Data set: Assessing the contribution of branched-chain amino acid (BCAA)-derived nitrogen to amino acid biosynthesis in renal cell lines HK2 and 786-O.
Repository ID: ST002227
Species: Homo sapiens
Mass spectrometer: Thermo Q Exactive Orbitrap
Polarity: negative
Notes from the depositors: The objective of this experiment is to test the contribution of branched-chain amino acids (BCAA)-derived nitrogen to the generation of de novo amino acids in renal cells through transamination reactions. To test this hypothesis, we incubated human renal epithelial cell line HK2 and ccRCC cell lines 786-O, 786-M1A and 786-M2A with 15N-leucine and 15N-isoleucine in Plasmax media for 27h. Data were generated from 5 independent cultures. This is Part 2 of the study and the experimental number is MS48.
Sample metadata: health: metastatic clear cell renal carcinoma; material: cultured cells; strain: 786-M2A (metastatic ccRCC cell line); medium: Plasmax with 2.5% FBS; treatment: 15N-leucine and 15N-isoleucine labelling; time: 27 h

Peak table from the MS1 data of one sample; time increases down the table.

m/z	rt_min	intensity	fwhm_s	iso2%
388.833	16.57	5.2e4	103	-
78.959	16.59	1.6e5	8	-
255.900	16.59	6.2e4	40	-
129.092	16.64	5.4e5	9	-
78.959	16.72	1.5e5	21	-
341.868	16.72	7.3e4	67	-
89.024	16.74	2.1e5	22	-
156.943	16.76	8.4e5	23	-
94.993	16.76	7.7e5	12	-
115.040	16.76	2.6e5	51	-
96.977	16.76	2.2e5	40	-
76.970	16.76	2.1e5	36	-
146.966	16.81	7.1e5	39	-
129.092	16.81	5.3e5	4	-
101.981	16.81	1.5e5	51	-
94.964	16.81	1.1e5	201	-
308.882	16.81	6.5e4	54	-
84.009	16.87	6.2e5	32	-
129.092	16.87	5.4e5	17	-
89.024	16.87	2.0e5	21	-
94.993	16.89	7.5e5	4	-
99.926	16.89	1.2e5	37	-
219.166	16.91	7.0e4	54	-
94.993	16.96	8.8e5	17	-
125.900	16.96	2.2e5	44	-
134.894	16.96	7.6e4	5	-
144.975	16.98	9.2e5	36	-
157.123	16.98	9.1e5	13	-
117.928	17.00	3.0e5	33	-
118.009	17.02	8.6e4	99	-
214.832	17.02	8.4e4	142	-
361.864	17.02	6.3e4	35	-
76.970	17.04	1.8e5	13	-
78.959	17.06	1.5e5	22	-
172.970	17.09	8.2e4	134	-
120.972	17.13	1.7e5	109	-
116.959	17.17	1.5e5	98	-
94.993	17.19	8.4e5	12	-
139.975	17.19	5.1e4	67	-
96.988	17.21	8.3e4	13	-
89.024	17.24	2.3e5	22	-
169.098	17.24	1.2e5	233	-
160.949	17.24	6.4e4	73	-
414.846	17.24	5.6e4	28	-
467.828	17.24	5.3e4	12	-
94.993	17.26	8.9e5	14	-
123.902	17.28	6.9e5	69	-
169.849	17.28	5.5e5	130	-
167.851	17.28	3.8e5	125	-
101.981	17.28	2.1e5	31	-
125.900	17.28	2.1e5	9	-
171.847	17.28	1.7e5	138	-
576.801	17.28	7.4e4	5	-
121.029	17.30	6.5e5	42	-
134.985	17.30	1.1e5	16	-
182.931	17.30	8.1e4	9	-
115.003	17.30	7.6e4	6	-
180.951	17.30	6.7e4	11	-
140.965	17.32	2.1e5	11	-
200.932	17.32	9.2e4	13	-
105.936	17.34	9.4e5	135	-
158.944	17.34	4.5e5	15	-
264.908	17.34	3.3e5	28	-
288.886	17.34	1.9e5	27	-
246.929	17.34	1.9e5	10	-
118.951	17.34	1.9e5	16	-
196.866	17.34	1.6e5	147	-
112.985	17.34	1.1e5	54	-
100.980	17.34	8.5e4	8	-
199.133	17.34	7.0e4	18	-
107.934	17.36	4.3e5	117	-
196.935	17.36	3.6e5	14	-
266.928	17.36	2.8e5	10	-
306.897	17.36	1.7e5	9	-
162.935	17.38	2.6e5	6	-
134.047	17.38	1.8e5	43	-
100.973	17.38	1.8e5	8	-
129.092	17.40	6.3e5	62	-
100.982	17.40	3.7e5	7	-
436.843	17.40	3.5e5	18	-
200.957	17.40	2.7e5	11	-
184.959	17.40	2.4e5	10	-
306.921	17.40	1.8e5	14	-
162.966	17.42	7.2e5	16	-
500.814	17.42	3.5e5	10	-
162.982	17.42	3.5e5	16	-
206.945	17.42	3.2e5	9	-
330.880	17.42	3.0e5	15	-
372.892	17.42	2.8e5	8	-
540.806	17.42	2.4e5	6	-
246.897	17.42	2.3e5	13	-
363.885	17.42	2.2e5	19	-
184.961	17.42	2.0e5	10	-
629.781	17.42	2.0e5	14	-
344.876	17.44	7.9e5	18	-
359.891	17.44	4.1e5	14	-
370.872	17.44	4.1e5	22	-
124.971	17.44	3.7e5	15	-
100.975	17.44	3.1e5	9	-
124.983	17.44	2.9e5	23	-
122.953	17.44	1.2e5	22	-
458.826	17.44	1.1e5	6	-
352.893	17.44	1.1e5	9	-
81.015	17.44	9.9e4	27	-
364.873	17.47	7.7e5	18	-
434.843	17.47	6.6e5	23	-
417.855	17.47	5.9e5	14	-
450.841	17.47	4.5e5	15	-
355.901	17.47	4.5e5	10	-
294.919	17.47	4.5e5	15	-
123.971	17.47	4.4e5	27	-
211.952	17.47	4.4e5	19	-
228.968	17.47	3.3e5	13	-
82.973	17.47	3.3e5	16	-
191.950	17.47	3.2e5	14	-
100.995	17.47	2.6e5	27	-
400.950	17.47	2.5e5	9	-
438.863	17.47	1.3e5	10	-
166.979	17.47	8.0e4	11	-
601.804	17.49	9.4e5	9	-
100.001	17.49	7.7e5	22	-
311.891	17.49	7.4e5	11	-
633.293	17.49	6.5e5	8	-
696.777	17.49	6.3e5	11	-
408.883	17.49	5.8e5	14	-
555.824	17.49	5.7e5	10	-
686.276	17.49	5.1e5	9	-
522.863	17.49	4.7e5	13	-
183.983	17.49	4.6e5	12	-
381.879	17.49	4.0e5	8	-
454.351	17.49	3.5e5	10	-
290.932	17.49	2.8e5	8	-
142.996	17.49	2.6e5	9	-
180.926	17.49	1.6e5	24	-
286.890	17.49	1.5e5	15	-
199.955	17.49	1.5e5	15	-
227.948	17.49	1.4e5	20	-
158.988	17.49	1.2e5	18	-
323.882	17.49	1.0e5	10	-
345.379	17.49	9.2e4	15	-
291.895	17.51	7.5e5	22	-
666.279	17.51	7.4e5	9	-
295.405	17.51	6.5e5	13	-
388.887	17.51	6.3e5	14	-
580.310	17.51	5.9e5	6	-
431.867	17.51	5.9e5	11	-
495.841	17.51	5.7e5	8	-
719.261	17.51	5.6e5	6	-
621.814	17.51	5.3e5	10	-
230.947	17.51	4.9e5	13	-
610.823	17.51	4.8e5	6	-
674.796	17.51	4.5e5	12	-
663.804	17.51	4.4e5	10	-
187.955	17.51	4.0e5	10	-
537.831	17.51	3.7e5	13	-
637.292	17.51	2.9e5	9	-
396.861	17.51	2.6e5	11	-
102.064	17.51	2.6e5	6	-
473.858	17.51	2.3e5	13	-
420.863	17.51	1.3e5	9	-
303.909	17.53	8.8e5	11	-
84.990	17.53	7.9e5	28	-
568.831	17.53	7.7e5	9	-
560.315	17.53	7.0e5	13	-
462.867	17.53	6.4e5	10	-
99.006	17.53	6.2e5	22	-
707.768	17.53	5.5e5	8	-
503.823	17.53	5.1e5	10	-
588.835	17.53	4.4e5	11	-
293.919	17.53	4.2e5	15	-
574.819	17.53	4.1e5	10	-
253.927	17.53	3.2e5	10	-
480.851	17.53	3.1e5	10	-
244.963	17.53	3.0e5	13	-
340.908	17.53	2.8e5	11	-
180.959	17.53	2.6e5	10	-
134.973	17.53	2.6e5	11	-
83.726	17.53	2.6e5	14	-
100.219	17.53	2.5e5	10	-
595.817	17.53	1.4e5	6	-
91.996	17.53	9.1e4	15	-
726.747	17.55	9.4e5	9	-
150.962	17.55	8.8e5	22	-
100.987	17.55	7.5e5	16	-
489.852	17.55	7.2e5	14	-
643.795	17.55	5.5e5	11	-
383.888	17.55	4.7e5	9	-
746.742	17.55	4.4e5	8	-
128.980	17.55	3.9e5	10	-
165.973	17.55	3.0e5	13	-
739.259	17.55	2.9e5	9	-
100.974	17.55	2.8e5	12	-
334.922	17.55	2.8e5	13	-
400.785	17.55	2.7e5	9	-
205.965	17.55	2.7e5	10	-
257.922	17.55	2.5e5	10	-
271.937	17.55	2.5e5	13	-
354.924	17.55	2.5e5	14	-
228.965	17.55	2.3e5	17	-
315.401	17.55	1.4e5	13	-
294.851	17.55	1.2e5	15	-
587.795	17.57	8.6e5	6	-
399.883	17.57	4.2e5	5	-
556.805	17.57	3.5e5	15	-
323.904	17.57	2.6e5	6	-
470.836	17.57	2.4e5	11	-
85.986	17.57	2.4e5	11	-
162.986	17.57	1.2e5	9	-
674.266	17.57	1.1e5	6	-
228.835	17.57	8.8e4	8	-
693.760	17.59	8.2e5	10	-
207.953	17.59	6.8e5	20	-
164.977	17.59	6.6e5	23	-
82.974	17.59	5.9e5	18	-
188.930	17.59	5.5e5	22	-
314.918	17.59	5.0e5	19	-
100.982	17.59	4.8e5	8	-
609.788	17.59	4.6e5	14	-
208.954	17.59	4.0e5	19	-
621.284	17.59	3.8e5	6	-
274.925	17.59	2.9e5	18	-
715.755	17.59	2.5e5	8	-
166.949	17.59	2.3e5	12	-
278.927	17.59	1.0e5	19	-
701.747	17.61	7.1e5	6	-
662.773	17.61	5.8e5	9	-
681.752	17.61	5.2e5	8	-
162.938	17.61	5.0e5	19	-
356.374	17.61	5.0e5	9	-
228.896	17.61	4.2e5	18	-
162.980	17.61	3.6e5	22	-
100.975	17.61	3.6e5	4	-
545.817	17.61	3.1e5	8	-
138.998	17.61	2.9e5	15	-
188.912	17.61	2.5e5	17	-
704.765	17.61	1.8e5	6	-
334.833	17.61	1.7e5	17	-
100.978	17.61	9.6e4	8	-
409.356	17.64	8.9e5	9	-
302.890	17.64	6.8e5	10	-
648.766	17.64	6.3e5	9	-
575.787	17.64	5.8e5	8	-
670.759	17.64	4.5e5	8	-
376.370	17.64	3.7e5	12	-
432.872	17.64	3.2e5	13	-
484.829	17.64	3.1e5	10	-
206.945	17.64	2.6e5	9	-
712.751	17.64	2.5e5	10	-
514.818	17.64	1.9e5	5	-
372.860	17.64	1.6e5	6	-
162.975	17.64	1.0e5	9	-
84.009	17.66	7.8e5	65	-
469.823	17.66	5.5e5	9	-
253.906	17.66	5.2e5	12	-
392.880	17.66	4.7e5	10	-
684.736	17.66	4.6e5	10	-
465.834	17.66	4.5e5	8	-
326.908	17.66	3.6e5	14	-
595.782	17.66	3.6e5	8	-
417.343	17.66	3.5e5	10	-
505.826	17.66	3.3e5	9	-
583.774	17.66	3.0e5	8	-
399.862	17.66	2.8e5	7	-
617.778	17.66	2.1e5	8	-
359.870	17.68	8.9e5	12	-
293.898	17.68	8.1e5	13	-
456.858	17.68	6.2e5	13	-
312.894	17.68	5.4e5	14	-
378.864	17.68	5.1e5	12	-
540.777	17.68	4.0e5	12	-
220.944	17.68	3.9e5	16	-
689.738	17.68	3.7e5	9	-
405.846	17.68	3.5e5	12	-
418.857	17.68	3.1e5	12	-
580.768	17.68	3.0e5	12	-
478.842	17.68	3.0e5	9	-
391.842	17.68	2.9e5	9	-
591.761	17.68	2.6e5	5	-
198.962	17.68	2.6e5	17	-
584.805	17.68	2.1e5	7	-
342.882	17.68	2.1e5	14	-
262.915	17.68	1.7e5	9	-
201.945	17.68	1.7e5	14	-
184.929	17.70	8.7e5	18	-
266.913	17.70	8.5e5	18	-
272.900	17.70	7.8e5	14	-
371.846	17.70	6.3e5	10	-
286.916	17.70	5.2e5	14	-
162.968	17.70	4.8e5	18	-
100.989	17.70	3.9e5	21	-
636.756	17.70	3.2e5	9	-
603.770	17.70	3.0e5	9	-
375.844	17.70	3.0e5	13	-
556.751	17.70	2.9e5	6	-
638.735	17.70	2.7e5	9	-
477.810	17.70	2.5e5	9	-
728.725	17.70	2.4e5	8	-
700.708	17.70	2.1e5	12	-
184.946	17.70	1.9e5	12	-
364.361	17.70	1.8e5	9	-
652.729	17.70	1.5e5	12	-
425.330	17.70	1.4e5	12	-
390.850	17.70	8.5e4	13	-
660.717	17.72	9.3e5	8	-
488.781	17.72	9.0e5	12	-
622.761	17.72	5.5e5	10	-
206.928	17.72	4.8e5	18	-
594.745	17.72	4.8e5	12	-
187.934	17.72	4.5e5	17	-
472.832	17.72	3.9e5	10	-
141.973	17.72	3.9e5	18	-
161.957	17.72	3.8e5	14	-
426.808	17.72	3.6e5	13	-
166.936	17.72	3.2e5	17	-
518.796	17.72	2.8e5	9	-
180.938	17.72	2.6e5	8	-
135.045	17.72	2.5e5	8	-
299.881	17.72	2.2e5	5	-
485.797	17.72	1.8e5	8	-
616.752	17.72	1.7e5	5	-
224.921	17.72	1.7e5	16	-
744.697	17.72	1.7e5	6	-
161.952	17.72	1.6e5	18	-
686.732	17.72	1.5e5	8	-
158.950	17.72	1.5e5	14	-
554.753	17.74	9.2e5	10	-
532.771	17.74	7.6e5	10	-
410.835	17.74	7.2e5	13	-
388.851	17.74	6.6e5	14	-
162.947	17.74	5.1e5	22	-
140.939	17.74	4.5e5	18	-
344.862	17.74	4.2e5	10	-
344.852	17.74	4.1e5	19	-
202.940	17.74	3.9e5	18	-
450.816	17.74	2.3e5	14	-
288.874	17.74	2.2e5	9	-
600.779	17.74	2.1e5	9	-
394.838	17.74	2.1e5	6	-
379.833	17.74	2.0e5	8	-
218.926	17.74	1.8e5	16	-
100.996	17.74	1.8e5	15	-
481.808	17.74	1.8e5	10	-
662.715	17.74	1.5e5	6	-
654.708	17.74	1.4e5	6	-
493.784	17.74	1.4e5	8	-
360.836	17.74	1.3e5	8	-
280.881	17.74	1.3e5	9	-
406.823	17.74	8.6e4	9	-
594.768	17.74	7.0e4	6	-
244.931	17.77	4.5e5	19	-
404.825	17.77	3.4e5	12	-
344.823	17.77	2.9e5	13	-
384.815	17.77	2.5e5	13	-
490.779	17.77	2.4e5	8	-
676.691	17.77	2.2e5	10	-
119.001	17.77	2.0e5	17	-
534.769	17.77	1.9e5	10	-
415.837	17.77	1.6e5	9	-
466.761	17.77	1.6e5	6	-
596.743	17.77	1.4e5	12	-
300.872	17.77	1.2e5	6	-
517.799	17.77	1.1e5	5	-
500.804	17.77	1.0e5	10	-
196.905	17.77	9.6e4	10	-
194.907	17.79	6.8e5	15	-
282.887	17.79	5.4e5	14	-
154.915	17.79	4.1e5	17	-
278.881	17.79	3.5e5	22	-
464.763	17.79	3.1e5	12	-
570.727	17.79	3.1e5	12	-
306.867	17.79	2.8e5	14	-
180.951	17.79	2.8e5	19	-
238.897	17.79	2.4e5	13	-
488.807	17.79	1.9e5	8	-
100.964	17.79	1.8e5	13	-
92.021	17.79	1.7e5	474	-
179.937	17.79	1.7e5	13	-
269.879	17.79	1.7e5	12	-
240.889	17.79	1.6e5	18	-
304.860	17.79	1.5e5	17	-
232.924	17.79	1.5e5	15	-
610.719	17.79	1.4e5	10	-
386.846	17.79	1.3e5	9	-
504.755	17.79	1.2e5	13	-
202.946	17.79	1.2e5	6	-
466.790	17.79	1.1e5	17	-
705.711	17.79	1.1e5	8	-
184.962	17.79	9.2e4	5	-
276.853	17.81	8.7e5	14	-
236.860	17.81	6.8e5	14	-
216.915	17.81	3.4e5	14	-
278.851	17.81	2.7e5	9	-
260.905	17.81	2.4e5	13	-
548.745	17.81	1.8e5	14	-
246.929	17.81	1.7e5	13	-
398.791	17.81	1.5e5	11	-
360.826	17.81	1.4e5	14	-
93.019	17.81	1.1e5	12	-
134.973	17.81	9.9e4	9	-
442.781	17.81	9.4e4	6	-
